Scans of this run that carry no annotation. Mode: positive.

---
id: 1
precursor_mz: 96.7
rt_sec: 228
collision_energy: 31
Mz: [55.1,69.1,70.2,79.2,81.2]
ab: [37.0,100.0,5.3,36.9,6.5]

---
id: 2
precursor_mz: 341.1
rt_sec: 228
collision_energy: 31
Mz: [171.2,310.2]
ab: [100.0,10.4]

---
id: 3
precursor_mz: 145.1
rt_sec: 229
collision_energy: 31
Mz: [85.1,86.1,99.1,103.1,127.0]
ab: [100.0,6.5,4.0,5.6,53.9]

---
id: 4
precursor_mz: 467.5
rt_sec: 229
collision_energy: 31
Mz: [229.5,251.8,273.6,295.5,317.4,414.7,436.9,450.3,458.7]
ab: [5.4,9.6,12.2,8.6,5.6,4.7,4.7,100.0,52.7]

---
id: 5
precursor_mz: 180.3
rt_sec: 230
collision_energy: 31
Mz: [132.1,133.2,134.1,135.1,162.1,163.1]
ab: [4.3,69.9,100.0,16.2,5.4,9.9]

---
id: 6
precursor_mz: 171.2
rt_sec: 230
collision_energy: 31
Mz: [72.2,89.1,124.1,125.1,153.1]
ab: [9.8,100.0,4.0,7.0,9.0]

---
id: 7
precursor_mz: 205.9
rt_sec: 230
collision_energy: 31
Mz: [187.1,189.0]
ab: [10.8,100.0]

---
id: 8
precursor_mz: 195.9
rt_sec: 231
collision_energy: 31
Mz: [150.1,154.1,163.9,177.0,178.1,179.1]
ab: [16.7,6.8,100.0,11.8,10.2,4.1]

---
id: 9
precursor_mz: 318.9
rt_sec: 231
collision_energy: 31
Mz: [141.2,167.0,263.3,272.1,273.3,274.4,276.1,277.1,286.2,287.2,290.1,299.5,300.2,301.2]
ab: [14.6,10.8,11.0,54.4,22.5,11.7,9.3,16.7,17.4,8.7,13.9,11.5,100.0,54.9]

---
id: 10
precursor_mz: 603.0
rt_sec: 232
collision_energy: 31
Mz: [271.4,272.2,301.0,302.0,303.1,304.1,504.7,571.1,572.1,573.3,575.2,583.3,584.2,585.4]
ab: [8.7,6.3,38.4,100.0,43.4,8.8,5.0,6.1,5.5,5.1,5.4,8.7,13.6,14.5]

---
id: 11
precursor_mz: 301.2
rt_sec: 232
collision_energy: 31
Mz: [133.1,134.1,271.2]
ab: [73.7,100.0,11.8]

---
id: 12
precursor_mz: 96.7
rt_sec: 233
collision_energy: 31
Mz: [55.0,67.2,69.1,70.3,79.2,81.0]
ab: [22.3,12.6,100.0,11.9,76.5,9.0]

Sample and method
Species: Rattus norvegicus
Instrument: Thermo Q Exactive Orbitrap
Material: brain tissue
Method: positive mode, reversed phase C18-PFP
This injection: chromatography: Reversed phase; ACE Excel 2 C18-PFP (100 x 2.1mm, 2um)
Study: Cocaine administration and withdrawal
Accession: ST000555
